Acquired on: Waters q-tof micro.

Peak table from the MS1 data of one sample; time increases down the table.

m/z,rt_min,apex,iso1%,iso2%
638.337,2.24,1.3e3,-,-
660.271,2.24,1.6e3,50,-
666.368,2.25,3.5e3,40,-
401.342,2.27,7.1e3,29,-
536.408,2.27,2.6e3,-,-
111.044,2.28,4.6e3,-,-
259.191,2.28,3.6e3,16,-
147.066,2.28,3.2e3,7,-
409.272,2.29,1.0e4,22,11
129.055,2.29,8.8e3,7,-
536.418,2.29,1.8e3,-,-
101.060,2.29,2.7e3,10,-
416.373,2.30,4.4e3,-,-
1027.586,2.30,2.2e3,60,-
1027.598,2.31,2.6e3,52,-
746.534,2.35,2.3e3,36,-
622.445,2.35,1.6e3,-,-
822.563,2.36,1.3e3,-,-
338.342,2.37,2.9e3,-,-
298.310,2.40,1.9e3,31,-
722.535,2.41,3.2e3,-,-
494.360,2.43,2.5e3,20,-
748.550,2.47,5.0e3,49,14
934.644,2.47,4.7e3,60,-
939.591,2.47,2.0e3,54,25
798.563,2.49,3.2e3,49,21
368.426,2.51,4.8e3,27,-
734.568,2.53,1.9e3,-,-
824.591,2.53,1.5e3,-,-
824.573,2.53,1.4e3,-,-
484.436,2.54,2.6e3,40,-
298.312,2.54,1.6e3,-,-
734.529,2.54,1.6e3,29,-
312.327,2.55,2.2e3,-,-
774.563,2.59,3.0e3,51,-
822.482,2.63,7.7e3,52,-
801.554,2.63,1.5e3,-,-
749.554,2.68,1.4e3,-,-
383.402,2.70,1.6e3,-,-
736.546,2.70,2.3e3,29,-
296.295,2.71,1.6e3,-,-
198.186,2.71,4.0e3,-,-
184.170,2.71,3.2e3,-,-
156.139,2.71,2.8e3,8,-
123.117,2.72,2.0e3,-,-
95.086,2.72,1.4e3,-,-
268.264,2.72,5.2e3,-,-
212.202,2.72,4.7e3,-,-
697.658,2.72,3.3e3,-,-
170.155,2.72,2.6e3,15,-
163.149,2.72,2.3e3,19,-
376.298,2.72,1.9e3,-,-
649.661,2.72,1.5e3,40,-
240.233,2.72,5.7e3,16,-
254.249,2.72,5.7e3,-,-
282.280,2.72,4.0e3,-,-
338.640,2.72,3.1e3,-,-
142.123,2.72,2.2e3,-,-
128.107,2.72,2.0e3,-,-
111.118,2.72,1.9e3,-,-
109.102,2.72,1.8e3,-,-
114.092,2.72,1.7e3,-,-
226.217,2.73,5.0e3,23,-
312.328,2.73,3.4e3,30,-
149.133,2.73,2.7e3,15,-
177.164,2.73,1.7e3,-,-
698.661,2.73,1.4e3,36,-
135.117,2.73,2.1e3,-,-
97.101,2.73,2.0e3,-,-
762.569,2.75,2.5e3,52,-
800.584,2.75,1.3e3,67,-
722.535,2.76,8.4e3,42,15
304.305,2.77,1.6e3,-,-
750.570,2.79,1.7e3,-,-
776.573,2.81,1.4e3,-,-
776.586,2.82,2.1e3,-,-
340.348,2.83,1.4e3,-,-
749.553,2.83,2.3e3,-,-
751.565,2.84,2.1e3,-,-
750.564,2.86,4.4e3,37,12
748.549,2.89,5.2e3,-,-
749.544,2.92,1.6e3,-,-
650.476,2.93,8.8e3,41,9
673.527,2.94,2.5e3,-,-
776.576,2.94,1.7e3,41,-
684.496,2.94,2.0e3,44,-
676.494,2.96,5.4e3,40,-
622.482,2.96,1.4e3,44,-
746.532,2.98,1.5e3,-,-
772.547,3.00,3.0e3,57,-
852.557,3.00,2.9e3,66,-
566.456,3.02,1.9e3,-,-
778.582,3.05,3.7e3,-,-
798.562,3.05,3.5e3,50,-
736.547,3.06,1.6e3,-,-
703.508,3.06,1.6e3,-,-
726.507,3.07,1.9e3,-,-
774.566,3.08,5.7e3,43,-
751.570,3.11,2.1e3,-,-
722.535,3.13,2.3e3,36,-
736.529,3.13,2.0e3,-,-
1159.686,3.13,1.7e3,-,-
800.575,3.14,1.5e3,-,-
339.288,3.14,1.4e3,-,-
777.594,3.15,2.2e3,-,-
385.275,3.15,1.4e3,37,-
777.581,3.17,1.7e3,-,-
752.525,3.17,4.9e3,51,-
748.548,3.18,1.7e3,-,-
734.538,3.18,1.9e3,-,-
623.506,3.18,2.3e3,43,17
828.555,3.19,6.1e3,58,14
662.532,3.20,1.5e3,-,-
854.571,3.21,3.4e3,55,-
855.568,3.21,1.9e3,-,-
661.530,3.22,3.1e3,-,-
780.548,3.22,2.5e3,-,-
729.524,3.22,1.5e3,-,-
664.491,3.23,2.3e3,46,-
802.541,3.23,2.2e3,47,-
724.554,3.23,2.2e3,33,19
800.542,3.23,1.7e3,-,-
900.552,3.23,1.5e3,64,-
485.338,3.24,1.3e3,45,-
814.563,3.25,1.8e3,-,-
469.365,3.25,4.9e3,34,-
430.378,3.25,4.4e3,-,-
429.373,3.25,9.2e3,-,-
708.550,3.25,1.5e3,-,-
854.571,3.28,1.9e3,-,-
746.533,3.28,1.5e3,63,-
703.507,3.29,2.0e3,-,-
690.503,3.29,1.6e3,-,-
700.490,3.30,5.0e3,41,-
818.591,3.30,3.8e3,52,-
719.571,3.30,2.2e3,53,21
680.522,3.31,9.7e3,42,7
800.580,3.32,2.2e3,52,-
756.544,3.32,2.5e3,-,-
826.530,3.32,1.4e3,-,-
776.522,3.32,1.3e3,41,-
712.528,3.33,5.1e3,-,-
662.512,3.33,5.1e3,43,14
780.539,3.35,1.7e3,-,-
691.532,3.35,1.4e3,-,-
102.128,3.35,2.5e3,-,-
730.530,3.37,1.6e3,-,-
726.510,3.37,1.5e3,38,-
349.347,3.37,1.9e3,27,-
496.339,3.37,1.6e3,-,-
338.342,3.37,3.3e3,-,-
388.355,3.37,2.7e3,21,-
772.550,3.38,3.4e3,-,-
748.541,3.38,1.5e3,-,-
772.544,3.39,3.4e3,54,-
788.523,3.39,1.7e3,57,-
340.358,3.40,9.6e3,25,-
690.509,3.40,1.8e3,-,-
773.537,3.40,1.3e3,-,-
801.521,3.41,1.7e3,-,-
816.493,3.41,2.0e3,52,-
801.648,3.41,1.6e3,66,-
876.555,3.41,8.3e3,68,20
892.526,3.41,5.2e3,47,-
724.491,3.41,1.5e3,36,-
702.509,3.42,1.1e4,46,13
800.523,3.42,3.6e3,-,-
831.560,3.42,1.4e3,-,-
717.549,3.42,5.1e3,48,10
776.518,3.42,3.3e3,-,-
339.289,3.42,2.1e3,23,-
479.368,3.42,1.5e3,-,-
802.605,3.43,2.1e3,-,-
774.564,3.43,1.3e3,-,-
623.506,3.43,2.0e3,-,-
777.518,3.43,1.4e3,-,-
662.513,3.44,3.9e3,-,-
782.561,3.44,3.6e3,-,-
802.539,3.44,3.0e3,-,-
918.544,3.44,2.2e3,64,-
776.579,3.44,8.9e3,48,-
902.571,3.44,4.5e3,53,17
843.516,3.44,3.2e3,57,-
766.479,3.44,1.8e3,52,-
649.521,3.45,3.1e3,-,-
717.531,3.45,2.5e3,-,-
751.509,3.45,1.9e3,46,20
742.539,3.45,1.8e3,-,-
274.093,3.45,1.6e3,-,-
650.537,3.45,1.5e3,-,-
807.564,3.45,2.6e3,41,-
818.501,3.45,1.7e3,-,-
909.547,3.45,1.6e3,72,29
505.388,3.45,1.5e3,-,-
688.528,3.45,3.0e3,54,-
894.527,3.45,2.3e3,-,-
798.563,3.45,1.9e3,-,-
803.543,3.45,1.8e3,-,-
520.506,3.45,1.5e3,-,-
824.574,3.45,1.4e3,-,-
1153.724,3.46,8.8e3,57,25
842.513,3.46,7.4e3,-,-
750.505,3.46,3.4e3,-,-
862.622,3.46,2.9e3,50,-
700.570,3.46,2.7e3,36,-
700.517,3.46,1.7e3,-,-
762.590,3.46,1.8e3,-,-
650.523,3.46,1.7e3,-,-
736.561,3.46,1.6e3,-,-
722.574,3.46,1.5e3,69,-
708.553,3.48,2.8e3,48,-
750.552,3.48,1.7e3,-,-
742.541,3.48,3.1e3,-,-
722.564,3.49,1.8e3,-,-
766.541,3.49,3.2e3,47,-
762.561,3.50,2.0e3,39,28
743.542,3.50,1.4e3,-,-
776.570,3.51,1.8e3,-,-
778.541,3.51,1.9e3,-,-
732.551,3.51,1.5e3,-,-
537.356,3.52,1.4e3,45,-
750.564,3.53,7.7e3,47,14
772.548,3.53,1.8e3,-,-
778.522,3.53,1.4e3,-,-
690.509,3.54,1.8e3,-,-
765.511,3.54,4.1e3,59,-
764.554,3.54,1.8e3,-,-
807.563,3.55,2.1e3,-,-
738.538,3.55,1.6e3,-,-
834.506,3.55,1.5e3,58,-
812.523,3.55,9.4e3,52,23
716.464,3.56,1.0e4,33,15
869.529,3.56,3.2e3,-,-
766.529,3.56,2.4e3,-,-
757.554,3.56,1.4e3,-,-
834.590,3.56,1.3e3,-,-
768.477,3.56,4.2e3,36,-
776.581,3.56,2.1e3,-,-
888.619,3.56,1.4e3,-,-
827.545,3.56,1.4e3,-,-
736.504,3.56,1.3e3,-,-
868.526,3.57,7.9e3,-,-
743.549,3.57,2.7e3,-,-
736.561,3.57,1.7e3,-,-
920.538,3.58,2.5e3,53,-
838.538,3.58,2.9e3,60,-
734.565,3.58,1.8e3,-,-
819.533,3.58,1.3e3,-,-
792.499,3.58,2.8e3,-,-
844.527,3.58,1.8e3,-,-
791.533,3.59,2.2e3,-,-
714.531,3.59,1.8e3,-,-
792.491,3.59,2.9e3,40,93
776.521,3.59,8.5e3,49,-
742.481,3.60,9.8e3,-,-
818.559,3.60,1.3e3,-,-
549.488,3.60,6.2e3,41,10
650.512,3.60,8.7e3,-,-
881.516,3.60,4.3e3,51,-
714.542,3.60,2.0e3,-,-
338.342,3.61,3.1e3,-,-
906.597,3.61,2.8e3,-,-
762.585,3.61,1.7e3,-,-
739.515,3.61,1.0e4,48,19
743.483,3.61,3.4e3,-,-
809.519,3.61,2.2e3,43,-
778.531,3.61,2.1e3,-,-
531.404,3.62,1.9e3,-,-
810.589,3.62,1.7e3,-,-
651.531,3.62,1.1e4,45,14
878.567,3.63,8.4e3,46,-
339.290,3.63,2.9e3,-,-
769.557,3.63,2.1e3,-,-
784.579,3.63,1.9e3,-,-
835.534,3.63,9.2e3,50,16
928.588,3.63,3.2e3,-,-
923.500,3.63,2.3e3,54,-
894.543,3.63,2.3e3,48,-
805.580,3.63,1.7e3,-,-
911.564,3.63,4.4e3,59,24
930.606,3.63,2.4e3,45,-
857.508,3.63,1.4e3,-,-
840.594,3.65,1.4e3,-,-
880.583,3.65,8.4e3,49,-
764.553,3.65,3.2e3,34,-
784.565,3.65,2.2e3,-,-
818.508,3.65,6.9e3,45,88
805.557,3.65,4.5e3,-,-
929.595,3.65,1.6e3,-,-
818.515,3.66,6.7e3,46,90
676.534,3.66,2.7e3,-,-
777.519,3.66,1.4e3,-,-
734.563,3.66,4.4e3,30,-
1156.737,3.66,2.4e3,-,-
870.520,3.66,2.2e3,-,-
788.588,3.67,3.3e3,-,-
1155.751,3.67,2.4e3,-,-
750.513,3.67,2.2e3,-,-
814.539,3.67,1.3e3,-,-
686.510,3.67,2.0e3,-,-
523.472,3.67,1.9e3,-,-
686.519,3.68,2.0e3,46,-
1155.728,3.68,1.9e3,-,-
714.547,3.68,1.4e3,-,-
789.588,3.68,1.3e3,-,-
763.510,3.69,2.1e3,-,-
820.614,3.69,1.5e3,55,-
742.538,3.70,7.1e3,-,-
878.570,3.70,6.0e3,-,-
791.546,3.70,1.8e3,-,-
740.511,3.70,1.5e3,-,-
740.523,3.70,1.5e3,-,-
821.513,3.71,3.1e3,-,-
894.542,3.71,2.3e3,-,-
795.497,3.71,1.7e3,52,-
770.501,3.71,3.8e3,-,-
549.487,3.72,7.0e3,45,-
743.483,3.72,4.0e3,-,-
771.527,3.72,1.5e3,66,-
708.541,3.72,1.4e3,-,-
822.536,3.72,1.3e3,-,-
789.527,3.72,5.8e3,43,-
764.525,3.72,2.4e3,-,-
627.528,3.72,1.9e3,-,-
769.500,3.73,7.3e3,-,-
717.526,3.73,3.0e3,-,-
339.289,3.73,1.5e3,-,-
762.567,3.73,1.4e3,-,-
804.539,3.73,2.6e3,-,-
747.517,3.73,2.2e3,54,-
862.560,3.73,3.6e3,-,-
836.526,3.73,2.5e3,-,-
897.555,3.73,2.1e3,24,-
810.511,3.73,1.7e3,-,-
708.553,3.74,3.2e3,-,-
864.614,3.74,1.4e3,-,-
716.525,3.74,8.0e3,-,-
883.529,3.74,1.9e3,-,-
861.551,3.74,7.7e3,-,-
766.545,3.74,1.8e3,-,-
602.524,3.75,7.4e3,27,-
712.491,3.75,2.2e3,-,-
718.536,3.75,1.6e3,-,-
863.540,3.75,1.5e3,-,-
654.533,3.75,1.5e3,47,-
912.570,3.75,2.4e3,33,-
788.592,3.75,2.1e3,-,-
694.524,3.75,1.9e3,-,-
790.595,3.75,1.4e3,-,-
709.555,3.75,1.3e3,-,-
862.552,3.75,3.6e3,-,-
814.541,3.76,7.0e3,54,19
896.539,3.76,4.0e3,42,-
855.571,3.76,3.9e3,-,-
844.526,3.76,9.7e3,57,-
743.543,3.76,3.7e3,-,-
739.537,3.76,2.3e3,-,-
750.560,3.76,1.6e3,-,-
662.478,3.77,2.0e3,-,-
863.549,3.77,1.5e3,-,-
764.554,3.77,1.0e4,-,-
840.553,3.77,3.3e3,-,-
846.527,3.77,7.3e3,41,-
789.555,3.77,2.4e3,-,-
741.563,3.77,1.7e3,-,-
740.550,3.78,5.7e3,-,-
692.523,3.78,1.1e4,41,-
810.593,3.78,3.4e3,35,15
814.609,3.78,2.5e3,-,-
715.523,3.78,2.3e3,-,-
770.541,3.78,1.8e3,-,-
907.537,3.79,1.9e3,-,-
790.571,3.79,1.1e4,48,-
699.542,3.79,6.3e3,41,-
741.524,3.79,1.7e3,-,-
736.585,3.79,1.7e3,-,-
760.502,3.79,1.7e3,-,-
715.508,3.79,1.6e3,-,-
735.582,3.79,1.4e3,-,-
765.534,3.79,4.0e3,74,-
870.522,3.80,3.7e3,42,24
766.532,3.80,2.0e3,-,-
613.516,3.80,1.7e3,-,-
688.495,3.80,6.8e3,36,-
819.510,3.80,3.7e3,-,-
795.585,3.80,1.5e3,44,-
698.556,3.80,1.4e3,-,-
714.546,3.82,2.6e3,32,-
896.538,3.82,3.8e3,-,-
716.527,3.82,2.4e3,-,-
720.493,3.83,3.5e3,32,-
760.554,3.83,2.0e3,-,-
864.618,3.83,1.4e3,59,-
338.339,3.83,1.9e3,-,-
726.505,3.83,3.3e3,-,-
792.572,3.83,2.2e3,-,-
721.506,3.83,2.0e3,-,-
576.509,3.84,1.8e3,-,-
879.574,3.84,1.8e3,-,-
821.505,3.84,2.0e3,-,-
